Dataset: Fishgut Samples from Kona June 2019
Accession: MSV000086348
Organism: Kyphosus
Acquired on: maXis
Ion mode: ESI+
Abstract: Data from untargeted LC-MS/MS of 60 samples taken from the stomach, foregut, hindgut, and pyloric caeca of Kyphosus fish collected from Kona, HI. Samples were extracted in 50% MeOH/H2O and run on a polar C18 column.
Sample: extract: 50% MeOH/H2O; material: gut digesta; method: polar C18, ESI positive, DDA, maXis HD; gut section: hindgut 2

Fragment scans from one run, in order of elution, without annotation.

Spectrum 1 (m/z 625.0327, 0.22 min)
mz,intensity
622.0291,100
623.0319,18
540.0060,11
477.9889,5
558.0164,4

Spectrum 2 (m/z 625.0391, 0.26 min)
mz,intensity
622.0284,100
623.0306,18
540.0057,13
477.9888,5
558.0162,4

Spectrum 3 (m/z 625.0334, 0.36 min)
mz,intensity
622.0287,100
623.0317,17
540.0059,12
477.9892,4
558.0161,3

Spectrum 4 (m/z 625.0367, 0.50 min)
mz,intensity
622.0290,100
623.0316,18
540.0067,12
477.9903,4
558.0170,3

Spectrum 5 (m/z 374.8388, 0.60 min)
mz,intensity
164.9209,100
180.8946,23
306.8516,21
166.9175,4

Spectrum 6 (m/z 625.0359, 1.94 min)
mz,intensity
622.0292,100
623.0323,18
540.0067,12
477.9897,5
558.0177,4

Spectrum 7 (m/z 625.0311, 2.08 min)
mz,intensity
622.0286,100
623.0310,18
540.0062,12
477.9893,4
558.0171,4

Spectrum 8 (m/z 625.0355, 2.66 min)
mz,intensity
622.0287,100
623.0320,18
540.0065,12
477.9890,5
558.0169,4

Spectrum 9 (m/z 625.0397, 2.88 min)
mz,intensity
622.0292,100
623.0316,18
540.0065,12
477.9889,4
558.0165,4

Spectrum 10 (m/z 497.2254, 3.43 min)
mz,intensity
245.1133,100
246.1172,14
169.0968,12
227.1384,11
136.0742,5
151.0879,4

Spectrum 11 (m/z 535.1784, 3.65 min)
mz,intensity
279.0840,100
217.0841,55
219.0981,16
281.0983,15
280.0880,11
263.0883,11
218.0866,11
136.0777,5
173.1273,4
261.0794,4
86.0970,3
187.1438,3
281.1344,3
129.1017,3

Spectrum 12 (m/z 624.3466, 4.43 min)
mz,intensity
622.0286,100
466.2341,16
540.0056,12
467.2401,10
468.2473,5
591.3172,5
477.9903,4
558.0175,3

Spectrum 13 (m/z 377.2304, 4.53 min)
mz,intensity
377.2296,100
359.2250,4
157.1038,3
110.0704,3
261.1493,2
375.2102,2
120.0815,2
81.0686,2
84.0799,2
169.1010,2
105.0695,2
131.0855,1
163.1138,1
207.1002,1

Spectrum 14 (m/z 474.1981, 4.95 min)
mz,intensity
392.2251,100
188.0381,42
240.0702,34
280.1006,28
393.2283,28
242.0869,12
281.1059,12
252.0694,11
282.1158,9
268.0996,8
254.0839,8
202.0519,7
336.1646,6
394.2251,6

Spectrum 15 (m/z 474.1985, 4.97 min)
mz,intensity
392.2249,100
188.0380,41
240.0695,38
393.2292,26
280.0996,25
242.0856,19
254.0819,12
252.0695,9
394.2285,9
202.0547,8
336.1653,8
281.1100,8
268.1000,7
282.1169,7

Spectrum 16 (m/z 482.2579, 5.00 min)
mz,intensity
382.2746,100
272.1651,67
258.1496,67
383.2780,33
180.1020,22
244.1341,19
273.1711,17
259.1520,16
400.2849,15
232.1336,13
300.1959,13
326.2126,11
313.2037,11
246.1512,11

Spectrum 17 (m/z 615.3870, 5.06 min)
mz,intensity
319.1883,100
317.1725,17
320.1916,16
318.1749,8
301.1768,6
299.1629,6
373.1997,4
315.1566,3

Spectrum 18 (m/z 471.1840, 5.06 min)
mz,intensity
392.2249,100
281.1009,80
471.1811,72
188.0383,52
299.1111,44
240.0685,39
367.1366,34
195.0634,32
280.1006,28
385.1451,27
213.0749,25
393.2321,20
252.0678,13
202.0539,12

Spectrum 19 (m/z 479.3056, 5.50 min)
mz,intensity
397.3321,100
114.1031,39
398.3357,30
380.3076,10
338.2855,10
284.2368,6
399.3403,5
339.2880,4
97.0763,3
228.1769,3
381.3119,3

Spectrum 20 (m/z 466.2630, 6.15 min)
mz,intensity
384.2898,100
180.1018,37
385.2932,32
232.1330,22
273.1719,15
234.1494,11
274.1807,8
272.1649,8
246.1499,8
260.1651,6
206.1183,5
386.2993,5
233.1406,5
95.0860,5

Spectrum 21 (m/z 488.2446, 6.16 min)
mz,intensity
406.2711,100
407.2750,30
384.2895,14
385.2952,7
300.2640,4
408.2761,4
486.3376,3
275.1924,3

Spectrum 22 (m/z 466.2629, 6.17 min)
mz,intensity
384.2898,100
385.2929,33
180.1025,30
232.1337,24
272.1648,10
273.1713,9
274.1796,9
234.1488,9
233.1391,7
246.1470,6
260.1636,6
194.1175,5
386.2960,5
101.0594,4

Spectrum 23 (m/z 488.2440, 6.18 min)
mz,intensity
406.2715,100
407.2747,32
384.2896,29
300.2649,10
385.2924,8
408.2794,6
260.1648,4
95.0860,4
273.1719,3

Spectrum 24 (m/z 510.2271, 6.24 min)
mz,intensity
428.2537,100
429.2576,24
446.2670,22
425.1669,18
447.2707,9
184.0732,8
345.2119,6
430.2599,5
426.1714,5
491.2845,5
406.2719,4
510.2278,4
325.2789,3

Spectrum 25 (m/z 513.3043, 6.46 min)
mz,intensity
428.2547,100
513.3044,51
446.2635,41
429.2581,33
510.2276,30
447.2640,16
511.2297,14
104.1066,10
430.2601,9
459.2469,7
448.2772,4
184.0770,4
261.2220,4
325.2727,4

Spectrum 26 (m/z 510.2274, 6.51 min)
mz,intensity
428.2543,100
446.2657,29
510.2234,25
429.2573,25
447.2685,13
196.0738,7
104.1084,4
184.0751,4
406.2826,4
325.2707,3
401.2392,3

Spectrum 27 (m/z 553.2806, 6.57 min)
mz,intensity
553.2804,100
551.4122,7
237.2239,6
550.4240,5
421.2299,5
472.3015,5
195.0630,5
471.3044,4
509.2888,4
494.2687,4
465.2375,4
209.0804,3
135.1158,3
367.1394,3

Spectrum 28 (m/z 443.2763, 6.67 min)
mz,intensity
155.0107,100
98.9837,62
173.0199,17
229.0485,6
156.0144,5
116.9947,5
441.2183,4
75.0441,4
315.1198,4

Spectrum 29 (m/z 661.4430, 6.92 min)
mz,intensity
661.4442,100
659.4213,3
643.4355,3
142.9379,2
658.3992,2

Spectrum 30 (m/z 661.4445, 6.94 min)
mz,intensity
661.4444,100
643.4362,2
659.4255,1
644.4286,1
337.2749,1
164.9222,1
569.3854,1

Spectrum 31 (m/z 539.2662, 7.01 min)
mz,intensity
539.2648,100
511.2685,11
509.2572,5
512.2750,4
508.2424,4
510.2558,4
153.0184,3
451.2119,3
439.2522,3
132.9912,2
438.2455,2

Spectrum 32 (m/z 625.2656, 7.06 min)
mz,intensity
622.0286,100
623.0315,26
540.0060,13
477.9894,5
558.0162,4
625.2649,4
475.9945,3

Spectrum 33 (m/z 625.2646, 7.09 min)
mz,intensity
622.0284,100
623.0306,27
540.0068,14
477.9891,5
558.0167,4
625.2653,3
393.9703,3

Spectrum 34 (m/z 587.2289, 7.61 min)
mz,intensity
587.2299,100
511.2119,14
483.2218,14
558.0122,11
527.2114,11
543.2325,10
513.2251,10
512.2142,10
545.2507,9
484.2254,7
485.2329,7
529.2204,7
544.2413,6
455.2205,6

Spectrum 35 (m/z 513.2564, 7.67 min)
mz,intensity
198.9749,100
421.2092,80
513.2578,29
423.2260,16
422.2126,15
339.2907,8
424.2344,5
340.2933,4
199.9801,3

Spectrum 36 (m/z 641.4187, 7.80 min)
mz,intensity
641.4175,100
623.4014,2
313.2765,2
624.4059,1

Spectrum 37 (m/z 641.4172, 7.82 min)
mz,intensity
641.4166,100
313.2741,5
639.4012,2

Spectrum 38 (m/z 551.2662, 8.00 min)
mz,intensity
551.2650,100
509.2562,10
549.2491,9
523.2734,8
349.2122,5
533.2494,5
373.2059,4
508.2545,4
535.2643,4
421.1982,4
478.2390,4
184.0750,3
524.2744,3
463.2055,3

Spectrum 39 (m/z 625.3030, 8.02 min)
mz,intensity
622.0287,100
623.0316,26
540.0061,11
625.3041,5
477.9893,5
558.0155,3

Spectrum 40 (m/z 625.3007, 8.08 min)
mz,intensity
622.0285,100
623.0313,27
540.0056,13
477.9892,5
558.0150,4

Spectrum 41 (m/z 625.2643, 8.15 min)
mz,intensity
622.0286,100
623.0311,27
540.0062,13
625.2647,5
477.9903,5
558.0175,4
393.9713,3

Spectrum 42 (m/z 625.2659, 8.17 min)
mz,intensity
622.0294,100
623.0316,26
540.0063,15
477.9898,6
625.2656,5
558.0165,4
393.9714,4
475.9944,4
455.9877,3

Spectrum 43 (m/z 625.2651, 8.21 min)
mz,intensity
622.0286,100
623.0315,26
540.0063,15
477.9889,5
558.0165,4
393.9710,4
475.9944,3

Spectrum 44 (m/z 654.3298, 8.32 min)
mz,intensity
581.2423,100
637.3016,48
582.2493,31
525.1815,29
638.3124,26
393.0936,18
337.0220,13
583.2512,10
147.1159,9
184.8904,7
391.1669,6
295.1096,6
526.1804,6

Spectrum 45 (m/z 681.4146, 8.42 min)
mz,intensity
681.4107,100
527.3166,12
621.3939,9
603.3751,7
581.2469,7
604.3916,6
468.2921,6
509.3054,6
184.0748,5
589.3511,5
622.3974,5
528.3201,5
184.8931,5
679.4268,4

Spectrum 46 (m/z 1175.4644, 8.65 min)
mz,intensity
587.2289,100
589.2442,86
588.2314,41
590.2466,31
591.2526,7

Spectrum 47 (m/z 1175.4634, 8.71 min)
mz,intensity
587.2294,100
589.2435,63
588.2319,39
590.2491,20
591.2512,5

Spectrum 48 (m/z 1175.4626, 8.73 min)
mz,intensity
587.2274,100
589.2415,47
588.2333,39
590.2488,14
535.2652,5
591.2432,4

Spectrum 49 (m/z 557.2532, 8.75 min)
mz,intensity
557.2512,100
539.2432,9
515.2763,7
513.2619,4
184.8925,4
142.9390,4
223.0646,3
123.1163,3
555.2649,3

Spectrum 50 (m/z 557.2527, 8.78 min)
mz,intensity
557.2533,100
541.2595,15
539.2405,12
540.2496,8
513.2682,7
515.2779,6
486.4350,5

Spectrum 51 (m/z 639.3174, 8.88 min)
mz,intensity
639.3173,100
566.2906,20
579.2945,17
580.2988,13
552.2709,8
567.2952,8
535.2655,6
149.0951,5
553.2798,5
142.9368,5
637.4095,4
621.2706,4
479.2523,4
235.1461,4

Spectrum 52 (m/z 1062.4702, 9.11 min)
mz,intensity
531.2395,100
532.2424,34
533.2506,19
529.2226,18
530.2273,8
534.2592,4

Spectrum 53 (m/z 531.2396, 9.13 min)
mz,intensity
531.2394,100
529.2244,77
456.2313,12
458.2455,12
457.2361,6
459.2521,6
460.2617,5
442.2151,4
444.2281,3
501.2302,3
443.2238,3
441.2097,3

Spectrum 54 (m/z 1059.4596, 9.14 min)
mz,intensity
529.2235,100
531.2387,79
530.2264,37
532.2426,27
533.2514,14
534.2551,3

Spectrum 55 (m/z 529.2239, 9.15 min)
mz,intensity
529.2234,100
456.2328,13
458.2443,8
457.2370,6
441.2084,3
442.2167,3
459.2529,3
443.2209,3
444.2323,2
485.2365,2
503.2436,2
501.2271,2
460.2586,2
455.2241,1

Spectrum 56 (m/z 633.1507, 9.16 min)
mz,intensity
633.1498,100
357.0673,4
184.8889,3
223.0636,3

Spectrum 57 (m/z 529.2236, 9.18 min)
mz,intensity
529.2240,100
456.2296,16
458.2462,11
457.2363,9
441.2080,5
442.2147,4
459.2533,3
501.2279,2
485.2300,2
460.2616,2
503.2446,2
511.2122,1
443.2184,1
444.2326,1

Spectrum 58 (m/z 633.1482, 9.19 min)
mz,intensity
633.1520,100
184.8871,3
631.4685,3

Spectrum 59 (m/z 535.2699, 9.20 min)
mz,intensity
532.2435,100
535.2694,75
533.2527,74
459.2468,12
460.2600,10
461.2678,9
445.2365,5
518.2304,5
184.8909,4
505.2506,3
458.2433,3
488.2409,3
507.2742,3
446.2382,3

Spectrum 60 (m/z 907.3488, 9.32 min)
mz,intensity
907.3497,100
515.1995,1

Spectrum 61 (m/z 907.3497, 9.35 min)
mz,intensity
907.3481,100
515.1984,1

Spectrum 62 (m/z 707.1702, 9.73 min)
mz,intensity
707.1665,100
357.0759,5
158.9641,4
299.0650,3
151.0759,3

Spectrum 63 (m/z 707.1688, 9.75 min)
mz,intensity
707.1682,100
242.8511,3
216.9261,3
90.9775,2
218.9220,2
184.8907,2
357.0656,2
80.9485,2

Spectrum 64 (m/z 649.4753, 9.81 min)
mz,intensity
649.4763,100
407.2560,17
562.4495,13
184.8880,9
563.4491,8
631.4673,7
216.9248,7
647.4678,6
206.8890,6
135.0050,5

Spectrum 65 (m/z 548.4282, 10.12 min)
mz,intensity
548.4265,100
320.2259,6
216.9242,6
334.2339,5
226.9508,4
80.9465,3
90.9779,2
546.2669,2

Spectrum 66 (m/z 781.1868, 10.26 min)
mz,intensity
781.1864,100
216.9234,14
226.9513,11
158.9635,9
184.0718,7
355.0724,6
358.0708,5
357.0739,4
356.0646,4
410.7551,4

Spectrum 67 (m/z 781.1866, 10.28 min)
mz,intensity
781.1828,100
216.9233,7
184.0724,7
357.0738,7
226.9528,6
299.0740,6
218.9194,6
158.9649,6
356.0682,5
355.0680,5
342.7768,5
361.0298,4
90.9755,4
352.7970,4

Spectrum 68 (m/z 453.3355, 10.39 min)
mz,intensity
187.0370,100
188.0413,12
90.9776,12
184.8898,12
216.9259,7
453.3372,7
158.9633,6
226.9494,5

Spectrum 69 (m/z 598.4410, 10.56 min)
mz,intensity
598.4420,100
356.2171,58
226.9516,22
158.9645,18
357.2200,14
200.9502,4
90.9765,3
287.1974,3
358.2230,3
471.3432,3
184.8895,2
206.8935,2
209.0797,2
339.1458,2

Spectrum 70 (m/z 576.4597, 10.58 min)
mz,intensity
576.4603,100
334.2370,10
164.9203,4
216.9231,3
335.2417,2
158.9659,2
80.9479,2
142.9380,1
135.0022,1
352.2524,1
519.4249,1
206.8953,1
217.0819,1
176.0696,1

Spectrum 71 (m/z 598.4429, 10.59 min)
mz,intensity
598.4437,100
356.2185,67
226.9523,33
158.9639,32
90.9775,18
357.2197,13
200.9549,5
370.2341,5
216.9238,4

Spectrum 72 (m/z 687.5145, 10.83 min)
mz,intensity
619.5286,100
620.5329,38
620.3945,27
216.9220,25
226.9534,25
685.4404,21
90.9776,13
621.4005,11
621.5234,8
158.9664,8
218.9212,7

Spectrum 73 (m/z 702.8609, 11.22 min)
mz,intensity
226.9524,100
634.4059,23
158.9651,20
362.9274,19
90.9768,11
635.4101,9
430.9118,7
164.9210,5
222.8801,5
200.9503,4
227.9532,4
294.9456,4
636.4152,4
142.9378,4

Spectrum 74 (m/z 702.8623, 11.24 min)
mz,intensity
226.9516,100
634.4061,33
158.9644,29
362.9294,12
635.4135,9
227.9549,7
294.9384,6
430.9147,6
90.9756,6
216.9254,5
222.8811,5
363.9288,3

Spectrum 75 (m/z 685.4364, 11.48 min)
mz,intensity
685.4354,100
226.9521,1

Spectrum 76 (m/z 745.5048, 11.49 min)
mz,intensity
83.0604,100
200.9516,12
226.9540,12
685.4370,9
158.9641,8
164.9228,7
336.9914,4
270.9771,4
216.9242,4
142.9399,4
362.9283,4
84.0642,3

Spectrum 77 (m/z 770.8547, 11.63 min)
mz,intensity
226.9525,100
158.9647,18
634.4127,15
362.9283,12
430.9138,11
294.9362,7
635.4142,5
164.9223,4
636.4052,4
216.9211,3

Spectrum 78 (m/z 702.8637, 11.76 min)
mz,intensity
226.9521,100
634.4111,27
158.9650,26
635.4155,12
362.9256,10
294.9385,7
90.9764,4
227.9542,3
430.9136,3

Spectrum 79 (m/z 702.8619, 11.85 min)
mz,intensity
226.9513,100
158.9639,27
634.4052,24
362.9258,11
635.4113,8
90.9778,7
294.9412,6
636.4042,3
430.9153,3
227.9543,3

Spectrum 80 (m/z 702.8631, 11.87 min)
mz,intensity
226.9516,100
634.4081,30
158.9650,24
362.9244,13
635.4142,9
294.9379,8
430.9159,6
636.4092,4
298.0310,4
228.9542,4

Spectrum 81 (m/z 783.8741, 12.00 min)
mz,intensity
783.8746,100
226.9536,31
158.9656,12
232.9079,11
362.9207,5

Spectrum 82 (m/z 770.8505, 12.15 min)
mz,intensity
226.9525,100
362.9270,20
158.9648,19
430.9149,11
634.4137,10
294.9376,7
90.9776,7
635.4192,6
227.9560,4
298.0287,3

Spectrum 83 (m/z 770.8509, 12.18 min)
mz,intensity
226.9520,100
430.9133,18
362.9270,17
158.9632,14
634.4105,13
635.4086,6
227.9548,4
294.9422,4
228.9558,3
363.9285,3

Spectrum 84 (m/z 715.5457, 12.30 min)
mz,intensity
647.5598,100
648.5642,68
648.4244,46
226.9511,37
649.4237,15
649.5718,14
90.9772,13
232.9075,11
243.9401,9
158.9669,8
200.9509,8
216.9222,6
713.3568,6
164.9217,5

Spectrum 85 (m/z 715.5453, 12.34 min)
mz,intensity
647.5590,100
648.4241,71
648.5624,44
226.9519,21
649.4300,15
650.4186,12
158.9651,12
649.5693,11
216.9227,10
90.9770,10
243.9445,9
164.9203,8
410.2293,7
713.3619,4

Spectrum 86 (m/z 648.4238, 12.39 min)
mz,intensity
648.4247,100
410.2314,18
226.9531,4
411.2359,3
646.4030,3
396.2155,3
158.9643,3
164.9218,3
330.2392,2
354.2365,2
412.2303,2
252.8784,1
216.9225,1
436.2076,1

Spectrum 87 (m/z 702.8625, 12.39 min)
mz,intensity
226.9520,100
634.4084,31
158.9644,26
362.9261,16
635.4120,12
294.9384,6
636.4146,4
90.9761,4
430.9151,4
227.9549,4

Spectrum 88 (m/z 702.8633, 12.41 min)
mz,intensity
226.9519,100
158.9644,21
362.9267,20
430.9138,9
90.9767,7
294.9392,5
634.4063,3

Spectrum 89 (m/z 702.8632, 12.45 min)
mz,intensity
226.9516,100
158.9640,29
362.9255,12
90.9766,8
430.9126,5
227.9558,4
294.9392,4

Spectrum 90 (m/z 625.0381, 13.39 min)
mz,intensity
622.0291,100
623.0318,18
540.0062,13
477.9897,5
558.0168,4

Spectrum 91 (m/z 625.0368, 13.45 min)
mz,intensity
622.0291,100
623.0319,18
540.0068,12
477.9894,5
558.0179,4
